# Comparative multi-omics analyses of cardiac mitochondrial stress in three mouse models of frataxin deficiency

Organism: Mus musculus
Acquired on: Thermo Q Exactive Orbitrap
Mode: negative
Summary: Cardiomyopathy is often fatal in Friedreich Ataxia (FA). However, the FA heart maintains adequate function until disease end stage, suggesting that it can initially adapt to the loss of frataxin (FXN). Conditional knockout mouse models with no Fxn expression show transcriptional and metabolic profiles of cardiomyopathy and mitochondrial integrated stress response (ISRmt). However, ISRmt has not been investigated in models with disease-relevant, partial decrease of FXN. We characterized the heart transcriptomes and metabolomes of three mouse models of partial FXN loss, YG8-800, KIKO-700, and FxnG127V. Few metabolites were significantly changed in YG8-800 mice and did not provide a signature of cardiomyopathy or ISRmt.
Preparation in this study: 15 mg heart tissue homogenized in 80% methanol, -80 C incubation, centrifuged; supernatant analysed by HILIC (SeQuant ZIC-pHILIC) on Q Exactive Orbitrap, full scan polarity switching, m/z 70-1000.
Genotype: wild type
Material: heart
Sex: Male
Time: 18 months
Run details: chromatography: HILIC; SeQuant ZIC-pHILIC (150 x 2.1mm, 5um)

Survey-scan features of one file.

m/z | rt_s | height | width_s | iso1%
108.996 | 706 | 1.7e4 | 10 | -
231.955 | 707 | 1.3e5 | 15 | -
442.069 | 707 | 1.0e5 | 11 | -
131.989 | 707 | 8.5e4 | 12 | -
143.976 | 707 | 8.4e4 | 15 | -
309.031 | 707 | 7.7e4 | 13 | -
636.198 | 707 | 4.9e4 | 15 | -
479.093 | 707 | 4.2e4 | 16 | -
303.023 | 707 | 3.5e4 | 13 | -
303.014 | 707 | 3.3e4 | 11 | -
464.051 | 707 | 2.4e4 | 5 | -
461.096 | 707 | 1.8e4 | 9 | -
136.999 | 709 | 1.4e5 | 144 | -
116.934 | 709 | 4.7e4 | 254 | -
100.961 | 709 | 3.9e4 | 78 | -
563.182 | 709 | 3.3e4 | 21 | -
164.994 | 709 | 2.6e4 | 66 | -
309.019 | 709 | 2.2e4 | 10 | -
503.161 | 709 | 2.1e4 | 10 | -
138.039 | 709 | 2.1e4 | 25 | -
217.083 | 709 | 1.9e4 | 14 | -
190.051 | 709 | 1.8e4 | 8 | -
126.905 | 709 | 1.8e4 | 8 | -
214.033 | 710 | 1.3e5 | 16 | -
214.021 | 710 | 4.8e4 | 15 | -
125.900 | 710 | 3.1e4 | 15 | -
402.068 | 710 | 2.3e4 | 5 | -
261.072 | 711 | 6.6e4 | 11 | -
251.989 | 711 | 5.2e4 | 15 | -
324.996 | 711 | 3.2e4 | 9 | -
203.067 | 711 | 3.1e4 | 9 | -
189.988 | 711 | 2.7e4 | 15 | -
243.062 | 711 | 2.6e4 | 15 | -
168.005 | 711 | 1.4e4 | 5 | -
247.049 | 712 | 1.3e5 | 14 | -
134.894 | 712 | 1.1e5 | 24 | -
300.048 | 712 | 5.9e4 | 24 | -
236.015 | 712 | 5.6e4 | 9 | -
230.022 | 712 | 4.6e4 | 15 | -
217.007 | 712 | 4.0e4 | 16 | -
136.891 | 712 | 3.9e4 | 23 | -
162.041 | 712 | 3.4e4 | 19 | -
326.025 | 714 | 1.1e5 | 6 | -
194.906 | 714 | 1.1e5 | 10 | -
273.038 | 714 | 1.1e5 | 11 | -
116.928 | 714 | 8.3e4 | 24 | -
217.030 | 714 | 6.0e4 | 8 | -
241.081 | 714 | 4.0e4 | 18 | -
242.052 | 714 | 3.6e4 | 6 | -
278.981 | 714 | 3.4e4 | 6 | -
89.002 | 714 | 2.5e4 | 31 | -
137.003 | 714 | 2.2e4 | 26 | -
324.087 | 715 | 1.3e5 | 8 | -
357.104 | 715 | 8.2e4 | 16 | -
174.992 | 715 | 5.7e4 | 87 | -
382.100 | 715 | 4.1e4 | 8 | -
212.962 | 715 | 3.9e4 | 12 | -
116.972 | 715 | 2.4e4 | 15 | -
135.056 | 715 | 2.3e4 | 33 | -
119.039 | 715 | 1.9e4 | 10 | -
100.012 | 715 | 1.6e4 | 11 | -
180.041 | 715 | 1.5e4 | 8 | -
248.983 | 716 | 1.3e5 | 5 | -
478.090 | 716 | 7.8e4 | 15 | -
182.045 | 716 | 4.7e4 | 49 | -
318.059 | 716 | 3.5e4 | 8 | -
472.062 | 716 | 3.1e4 | 11 | -
149.035 | 716 | 2.1e4 | 18 | -
351.069 | 718 | 4.8e4 | 11 | -
261.001 | 718 | 4.6e4 | 16 | -
445.051 | 718 | 3.3e4 | 5 | -
125.900 | 718 | 3.1e4 | 11 | -
372.069 | 718 | 3.0e4 | 6 | -
419.062 | 718 | 2.6e4 | 10 | -
110.001 | 718 | 2.5e4 | 13 | -
157.014 | 718 | 2.3e4 | 14 | -
182.009 | 718 | 2.2e4 | 36 | -
675.174 | 718 | 2.0e4 | 8 | -
486.043 | 718 | 1.9e4 | 8 | -
317.027 | 718 | 1.7e4 | 10 | -
281.044 | 719 | 1.2e5 | 12 | -
271.931 | 719 | 8.0e4 | 17 | -
518.069 | 719 | 7.3e4 | 15 | -
390.044 | 719 | 6.5e4 | 16 | -
260.088 | 719 | 6.3e4 | 15 | -
384.976 | 719 | 5.2e4 | 14 | -
296.021 | 719 | 5.1e4 | 18 | -
558.996 | 719 | 4.8e4 | 9 | -
268.937 | 719 | 4.7e4 | 15 | -
529.117 | 719 | 4.1e4 | 14 | -
432.102 | 719 | 3.4e4 | 8 | -
731.010 | 719 | 3.4e4 | 12 | -
272.930 | 719 | 2.2e4 | 14 | -
430.052 | 719 | 2.2e4 | 10 | -
258.038 | 720 | 1.0e5 | 12 | -
217.119 | 720 | 2.6e4 | 10 | -
128.010 | 720 | 2.4e4 | 198 | -
267.990 | 720 | 2.2e4 | 7 | -
282.989 | 720 | 1.8e4 | 11 | -
274.141 | 720 | 1.7e4 | 10 | -
171.064 | 721 | 1.3e5 | 11 | -
343.002 | 721 | 9.7e4 | 7 | -
366.965 | 721 | 8.1e4 | 11 | -
506.020 | 721 | 4.8e4 | 15 | -
128.031 | 721 | 4.3e4 | 21 | -
266.089 | 721 | 3.2e4 | 68 | -
453.058 | 721 | 2.7e4 | 7 | -
228.965 | 721 | 2.4e4 | 15 | -
133.999 | 722 | 7.7e4 | 159 | -
573.039 | 722 | 4.4e4 | 10 | -
334.007 | 722 | 4.0e4 | 16 | -
257.176 | 722 | 3.8e4 | 103 | -
303.048 | 722 | 3.5e4 | 9 | -
351.006 | 722 | 3.5e4 | 11 | -
222.015 | 722 | 3.2e4 | 20 | -
326.988 | 722 | 2.8e4 | 11 | -
171.314 | 722 | 2.6e4 | 6 | -
197.045 | 722 | 2.5e4 | 15 | -
185.056 | 722 | 2.5e4 | 26 | -
256.236 | 722 | 2.4e4 | 49 | -
148.023 | 722 | 2.1e4 | 28 | -
205.025 | 722 | 2.1e4 | 10 | -
124.004 | 724 | 1.5e5 | 392 | -
538.978 | 724 | 1.2e5 | 11 | -
347.038 | 724 | 1.0e5 | 11 | -
268.983 | 724 | 8.4e4 | 17 | -
85.757 | 724 | 5.2e4 | 11 | -
828.064 | 724 | 5.0e4 | 10 | -
234.002 | 724 | 4.0e4 | 17 | -
268.974 | 724 | 4.0e4 | 12 | -
881.039 | 724 | 3.7e4 | 9 | -
687.046 | 724 | 3.4e4 | 9 | -
310.994 | 724 | 3.3e4 | 11 | -
179.997 | 724 | 3.2e4 | 30 | -
850.046 | 724 | 3.0e4 | 9 | -
162.056 | 724 | 2.0e4 | 21 | -
352.010 | 724 | 2.0e4 | 9 | -
138.980 | 724 | 2.0e4 | 10 | -
169.098 | 724 | 1.8e4 | 6 | -
328.995 | 725 | 5.3e4 | 19 | -
203.023 | 725 | 4.6e4 | 65 | -
475.062 | 725 | 4.4e4 | 10 | -
656.052 | 725 | 3.5e4 | 9 | -
595.020 | 725 | 3.2e4 | 10 | -
192.989 | 725 | 3.0e4 | 20 | -
241.217 | 725 | 2.6e4 | 144 | -
181.062 | 725 | 2.6e4 | 76 | -
197.056 | 725 | 2.4e4 | 25 | -
163.061 | 725 | 2.2e4 | 23 | -
233.078 | 725 | 2.0e4 | 10 | -
415.041 | 726 | 1.0e5 | 11 | -
171.018 | 726 | 8.0e4 | 16 | -
199.170 | 726 | 3.8e4 | 122 | -
192.030 | 726 | 3.0e4 | 355 | -
177.048 | 726 | 2.7e4 | 20 | -
137.940 | 726 | 2.4e4 | 20 | -
195.041 | 726 | 2.2e4 | 29 | -
121.004 | 726 | 2.1e4 | 26 | -
207.009 | 726 | 1.7e4 | 28 | -
620.126 | 727 | 6.5e4 | 11 | -
171.040 | 727 | 5.1e4 | 20 | -
252.997 | 727 | 2.3e4 | 17 | -
154.975 | 727 | 2.2e4 | 16 | -
371.019 | 727 | 2.1e4 | 17 | -
171.066 | 729 | 7.1e4 | 14 | -
211.001 | 729 | 3.2e4 | 21 | -
149.988 | 729 | 2.4e4 | 23 | -
157.025 | 729 | 1.9e4 | 10 | -
144.992 | 729 | 1.9e4 | 21 | -
109.008 | 729 | 1.7e4 | 21 | -
150.019 | 730 | 7.3e4 | 412 | -
157.050 | 730 | 7.0e4 | 416 | -
337.055 | 730 | 2.8e4 | 9 | -
175.038 | 730 | 2.4e4 | 12 | -
114.030 | 730 | 2.3e4 | 29 | -
162.077 | 730 | 1.8e4 | 16 | -
118.005 | 730 | 1.8e4 | 19 | -
109.000 | 730 | 1.8e4 | 28 | -
313.044 | 731 | 1.3e5 | 13 | -
554.055 | 731 | 1.0e5 | 6 | -
250.973 | 731 | 7.3e4 | 19 | -
475.046 | 731 | 6.3e4 | 11 | -
182.013 | 731 | 5.2e4 | 15 | -
485.057 | 731 | 5.1e4 | 11 | -
576.038 | 731 | 3.2e4 | 5 | -
131.054 | 731 | 2.1e4 | 36 | -
354.026 | 731 | 1.9e4 | 8 | -
404.024 | 732 | 4.7e4 | 9 | -
593.077 | 732 | 4.2e4 | 6 | -
427.088 | 732 | 3.6e4 | 10 | -
250.145 | 732 | 1.8e4 | 10 | -
173.118 | 732 | 1.6e4 | 23 | -
151.514 | 734 | 3.1e4 | 16 | -
150.042 | 734 | 3.1e4 | 28 | -
133.041 | 734 | 2.9e4 | 355 | -
190.026 | 734 | 2.4e4 | 33 | -
190.051 | 734 | 2.3e4 | 13 | -
177.048 | 734 | 2.1e4 | 8 | -
112.987 | 734 | 1.9e4 | 10 | -
177.034 | 734 | 1.9e4 | 16 | -
112.055 | 734 | 1.6e4 | 10 | -
598.035 | 735 | 1.3e5 | 11 | -
421.064 | 735 | 1.3e5 | 10 | -
366.067 | 735 | 5.0e4 | 10 | -
534.064 | 735 | 4.5e4 | 10 | -
211.025 | 735 | 4.5e4 | 10 | -
273.038 | 735 | 4.4e4 | 13 | -
152.010 | 735 | 3.5e4 | 15 | -
620.018 | 735 | 3.2e4 | 10 | -
443.046 | 735 | 3.0e4 | 9 | -
809.070 | 735 | 2.8e4 | 6 | -
470.037 | 735 | 2.8e4 | 15 | -
514.067 | 735 | 2.7e4 | 10 | -
294.083 | 735 | 2.7e4 | 19 | -
325.014 | 735 | 2.6e4 | 13 | -
143.054 | 735 | 1.8e4 | 11 | -
284.267 | 735 | 1.7e4 | 14 | -
199.097 | 735 | 1.7e4 | 10 | -
384.078 | 735 | 1.6e4 | 5 | -
106.041 | 735 | 1.4e4 | 19 | -
120.981 | 736 | 8.1e4 | 13 | -
127.999 | 736 | 7.8e4 | 5 | -
466.110 | 736 | 4.2e4 | 5 | -
750.056 | 736 | 3.8e4 | 11 | -
848.092 | 736 | 3.5e4 | 9 | -
307.996 | 736 | 2.4e4 | 9 | -
119.025 | 736 | 2.4e4 | 10 | -
352.082 | 736 | 2.2e4 | 5 | -
163.051 | 736 | 2.1e4 | 29 | -
166.054 | 736 | 1.7e4 | 22 | -
131.023 | 736 | 1.7e4 | 15 | -
218.030 | 738 | 1.5e5 | 59 | -
144.038 | 738 | 2.4e4 | 41 | -
85.029 | 739 | 1.1e5 | 35 | -
94.980 | 739 | 4.3e4 | 69 | -
682.104 | 739 | 3.4e4 | 11 | -
203.067 | 739 | 3.0e4 | 25 | -
160.061 | 739 | 2.2e4 | 16 | -
191.046 | 739 | 1.6e4 | 13 | -
853.050 | 740 | 1.4e5 | 13 | -
613.139 | 740 | 1.2e5 | 13 | 21
508.011 | 740 | 1.1e5 | 16 | -
515.055 | 740 | 7.6e4 | 10 | -
659.039 | 740 | 6.1e4 | 10 | -
89.027 | 740 | 4.6e4 | 21 | -
875.031 | 740 | 3.7e4 | 11 | -
533.066 | 740 | 3.7e4 | 11 | -
127.076 | 740 | 2.6e4 | 31 | -
411.048 | 740 | 2.3e4 | 14 | -
191.028 | 740 | 2.3e4 | 9 | -
147.035 | 740 | 2.3e4 | 11 | -
175.051 | 740 | 2.0e4 | 53 | -
169.025 | 740 | 2.0e4 | 15 | -
341.004 | 740 | 1.9e4 | 9 | -
106.508 | 740 | 1.9e4 | 9 | -
169.098 | 740 | 1.9e4 | 8 | -
163.061 | 740 | 1.8e4 | 13 | -
119.039 | 740 | 1.7e4 | 10 | -
135.056 | 740 | 1.7e4 | 13 | -
510.010 | 740 | 1.6e4 | 6 | -
159.030 | 741 | 5.5e4 | 136 | -
89.021 | 741 | 4.9e4 | 13 | -
130.998 | 741 | 2.7e4 | 13 | -
116.972 | 741 | 2.2e4 | 25 | -
89.028 | 741 | 2.1e4 | 9 | -
156.001 | 741 | 2.0e4 | 25 | -
128.018 | 741 | 1.9e4 | 20 | -
119.030 | 741 | 1.8e4 | 19 | -
112.047 | 741 | 1.8e4 | 24 | -
165.040 | 743 | 1.4e5 | 20 | -
361.018 | 743 | 6.6e4 | 10 | -
168.991 | 743 | 3.9e4 | 14 | -
666.063 | 743 | 3.8e4 | 11 | -
523.989 | 743 | 3.1e4 | 13 | -
263.035 | 743 | 2.9e4 | 62 | -
112.055 | 743 | 1.8e4 | 9 | -
193.062 | 743 | 1.7e4 | 11 | -
242.080 | 743 | 1.6e4 | 8 | -
387.117 | 744 | 6.0e4 | 18 | -
854.053 | 744 | 4.4e4 | 10 | -
435.054 | 744 | 3.9e4 | 13 | -
379.028 | 744 | 3.7e4 | 16 | -
509.014 | 744 | 2.7e4 | 15 | -
80.975 | 744 | 2.5e4 | 29 | -
277.057 | 744 | 2.4e4 | 18 | -
125.044 | 744 | 2.0e4 | 40 | -
290.945 | 744 | 1.9e4 | 10 | -
204.999 | 744 | 1.8e4 | 8 | -
144.045 | 744 | 1.6e4 | 24 | -
148.044 | 744 | 1.5e4 | 9 | -
152.071 | 745 | 1.9e4 | 10 | -
132.982 | 745 | 1.8e4 | 9 | -
134.895 | 746 | 8.6e4 | 23 | -
186.040 | 746 | 6.4e4 | 15 | -
150.001 | 746 | 4.0e4 | 38 | -
83.014 | 746 | 3.6e4 | 19 | -
126.056 | 746 | 3.4e4 | 328 | -
136.892 | 746 | 2.7e4 | 21 | -
194.906 | 746 | 2.1e4 | 13 | -
130.060 | 746 | 2.0e4 | 21 | -
115.023 | 746 | 2.0e4 | 21 | -
137.003 | 746 | 2.0e4 | 30 | -
146.013 | 746 | 2.0e4 | 6 | -
628.055 | 748 | 7.6e4 | 9 | -
774.068 | 748 | 4.5e4 | 8 | -
112.012 | 748 | 2.6e4 | 20 | -
467.034 | 748 | 2.3e4 | 5 | -
97.029 | 748 | 1.8e4 | 28 | -
250.145 | 748 | 1.4e4 | 6 | -
290.034 | 749 | 1.2e5 | 9 | -
117.013 | 749 | 1.1e5 | 19 | -
202.987 | 749 | 3.1e4 | 59 | -
421.039 | 749 | 3.0e4 | 14 | -
427.053 | 749 | 3.0e4 | 21 | -
334.062 | 749 | 2.3e4 | 8 | -
199.134 | 749 | 1.9e4 | 25 | -
485.101 | 750 | 6.6e4 | 13 | -
545.981 | 750 | 5.9e4 | 5 | -
409.043 | 750 | 3.3e4 | 21 | -
396.036 | 750 | 3.2e4 | 8 | -
245.012 | 751 | 8.2e4 | 8 | -
236.978 | 751 | 6.7e4 | 14 | -
252.018 | 751 | 6.2e4 | 10 | -
643.957 | 751 | 5.4e4 | 9 | -
138.980 | 751 | 4.7e4 | 18 | -
399.045 | 751 | 4.3e4 | 11 | -
341.004 | 751 | 4.0e4 | 5 | -
299.027 | 751 | 3.8e4 | 21 | -
610.165 | 751 | 3.5e4 | 13 | -
242.047 | 751 | 3.0e4 | 8 | -
147.036 | 751 | 2.5e4 | 11 | -
158.127 | 751 | 2.5e4 | 36 | -
214.987 | 751 | 1.8e4 | 8 | -
322.000 | 753 | 1.5e5 | 8 | -
396.000 | 753 | 5.4e4 | 6 | -
542.993 | 753 | 4.9e4 | 10 | -
273.007 | 753 | 3.4e4 | 9 | -
121.041 | 753 | 3.3e4 | 72 | -
199.022 | 753 | 3.2e4 | 7 | -
167.997 | 753 | 2.5e4 | 10 | -
110.001 | 753 | 2.4e4 | 26 | -
198.077 | 753 | 2.0e4 | 9 | -
402.995 | 754 | 9.9e4 | 7 | -
366.960 | 754 | 8.4e4 | 19 | -
621.975 | 754 | 7.3e4 | 11 | -
96.009 | 754 | 6.9e4 | 420 | -
237.988 | 754 | 5.2e4 | 15 | -
154.025 | 754 | 4.7e4 | 68 | -
178.050 | 754 | 4.4e4 | 416 | -
236.957 | 754 | 4.2e4 | 16 | -
444.032 | 754 | 3.9e4 | 23 | -
171.139 | 754 | 3.7e4 | 49 | -
353.052 | 754 | 3.6e4 | 15 | -
193.035 | 754 | 2.9e4 | 49 | -
190.966 | 754 | 2.5e4 | 76 | -
194.046 | 754 | 2.4e4 | 161 | -
89.002 | 754 | 2.3e4 | 182 | -
165.055 | 754 | 2.3e4 | 14 | -
96.966 | 755 | 1.4e5 | 6 | -
189.051 | 755 | 1.0e5 | 11 | -
202.072 | 755 | 4.7e4 | 29 | -
176.928 | 755 | 4.4e4 | 11 | -
162.031 | 755 | 3.8e4 | 413 | -
258.038 | 755 | 2.9e4 | 16 | -
421.005 | 755 | 2.7e4 | 7 | -
118.041 | 755 | 2.5e4 | 5 | -
96.972 | 756 | 1.3e5 | 14 | -
203.103 | 756 | 1.2e5 | 15 | -
157.087 | 756 | 7.0e4 | 421 | -
96.944 | 756 | 6.7e4 | 19 | -
132.048 | 756 | 5.1e4 | 46 | -
166.014 | 756 | 4.9e4 | 38 | -
782.806 | 756 | 4.3e4 | 9 | -
194.874 | 756 | 4.0e4 | 14 | -
112.023 | 756 | 3.6e4 | 64 | -
96.960 | 756 | 2.8e4 | 6 | -
162.056 | 756 | 2.8e4 | 306 | -
624.800 | 756 | 2.7e4 | 20 | -
253.093 | 756 | 2.5e4 | 28 | -
181.050 | 756 | 2.4e4 | 64 | -
116.043 | 756 | 2.2e4 | 343 | -
156.990 | 758 | 1.1e5 | 18 | -
245.006 | 758 | 9.0e4 | 16 | -
684.830 | 758 | 6.0e4 | 13 | -
298.069 | 758 | 5.6e4 | 13 | -
706.812 | 758 | 5.1e4 | 14 | -
398.885 | 758 | 5.0e4 | 9 | -
371.014 | 758 | 4.9e4 | 14 | -
369.043 | 758 | 4.1e4 | 13 | -
514.824 | 758 | 2.9e4 | 9 | -
496.862 | 758 | 2.9e4 | 10 | -
185.118 | 758 | 2.6e4 | 115 | -
404.053 | 758 | 2.4e4 | 11 | -
586.853 | 759 | 1.2e5 | 14 | -
158.925 | 759 | 9.4e4 | 14 | -
334.879 | 759 | 9.4e4 | 32 | -
116.987 | 759 | 9.1e4 | 4 | -
117.026 | 759 | 8.6e4 | 14 | -
117.011 | 759 | 7.6e4 | 13 | -
139.003 | 759 | 5.5e4 | 11 | -
